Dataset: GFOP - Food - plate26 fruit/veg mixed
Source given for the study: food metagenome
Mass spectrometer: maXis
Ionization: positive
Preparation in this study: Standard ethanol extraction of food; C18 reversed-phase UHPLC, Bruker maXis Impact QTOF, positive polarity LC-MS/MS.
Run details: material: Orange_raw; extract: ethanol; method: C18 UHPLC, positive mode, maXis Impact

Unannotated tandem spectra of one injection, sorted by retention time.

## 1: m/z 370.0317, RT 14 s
192.055 = 100, 183.049 = 44, 263.059 = 15, 162.044 = 15, 239.061 = 14
201.060 = 14, 153.038 = 13, 174.045 = 12, 200.042 = 10, 193.054 = 10
191.039 = 10, 147.039 = 10, 221.049 = 9, 281.069 = 9, 156.044 = 8
203.041 = 7, 161.029 = 6, 173.027 = 6, 279.039 = 6, 184.050 = 6
185.028 = 6, 219.016 = 5, 282.086 = 5, 127.038 = 5, 155.023 = 5
171.052 = 4, 182.031 = 4, 245.051 = 4

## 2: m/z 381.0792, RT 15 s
203.051 = 100, 381.079 = 52, 200.044 = 17, 191.040 = 8, 161.031 = 7
219.024 = 6, 155.025 = 6, 201.011 = 5, 143.019 = 5, 204.053 = 4
173.028 = 4

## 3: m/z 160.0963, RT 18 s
160.097 = 100, 88.076 = 21, 158.117 = 14, 102.054 = 4, 98.097 = 3

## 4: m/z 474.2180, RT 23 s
132.101 = 100, 86.097 = 39, 124.038 = 16, 286.092 = 9, 127.037 = 6
133.105 = 6, 289.091 = 6, 133.061 = 5, 170.079 = 5, 145.048 = 4

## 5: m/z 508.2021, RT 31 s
166.085 = 100, 120.080 = 77, 121.083 = 11, 167.089 = 10, 149.059 = 6

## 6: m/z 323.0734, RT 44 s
177.054 = 100, 234.111 = 47, 145.028 = 33, 127.039 = 14, 145.048 = 13
178.057 = 11, 305.187 = 8, 85.030 = 6, 146.034 = 5

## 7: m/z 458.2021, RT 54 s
121.064 = 100, 152.106 = 60, 458.203 = 53, 127.038 = 20, 396.199 = 14
145.048 = 10, 122.068 = 10, 153.110 = 7, 99.045 = 5, 103.041 = 5
187.059 = 5, 97.030 = 4, 440.193 = 4, 109.027 = 4, 147.044 = 4
397.201 = 3, 85.031 = 3, 128.041 = 3

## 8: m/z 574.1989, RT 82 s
136.060 = 100, 412.149 = 17, 175.058 = 11, 137.061 = 6

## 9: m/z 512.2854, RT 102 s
512.285 = 100, 350.233 = 29, 177.052 = 7, 332.221 = 4

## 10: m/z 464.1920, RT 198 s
151.039 = 100, 121.065 = 34, 152.106 = 22, 152.042 = 9, 295.082 = 6
127.037 = 5, 461.159 = 5

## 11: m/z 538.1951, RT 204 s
329.085 = 100, 477.175 = 80, 232.070 = 69, 479.151 = 24, 478.174 = 19
395.132 = 17, 233.077 = 13, 185.042 = 12, 509.159 = 12, 267.087 = 10
311.072 = 10, 330.083 = 8, 508.152 = 8, 521.159 = 7, 437.138 = 7
169.049 = 6, 396.147 = 6, 289.047 = 6, 480.170 = 6, 227.050 = 6
161.055 = 5, 163.036 = 5, 109.028 = 5

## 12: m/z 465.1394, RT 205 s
169.121 = 100, 170.125 = 11, 109.102 = 7, 123.115 = 7, 405.149 = 4
139.115 = 4, 263.056 = 4, 85.029 = 3
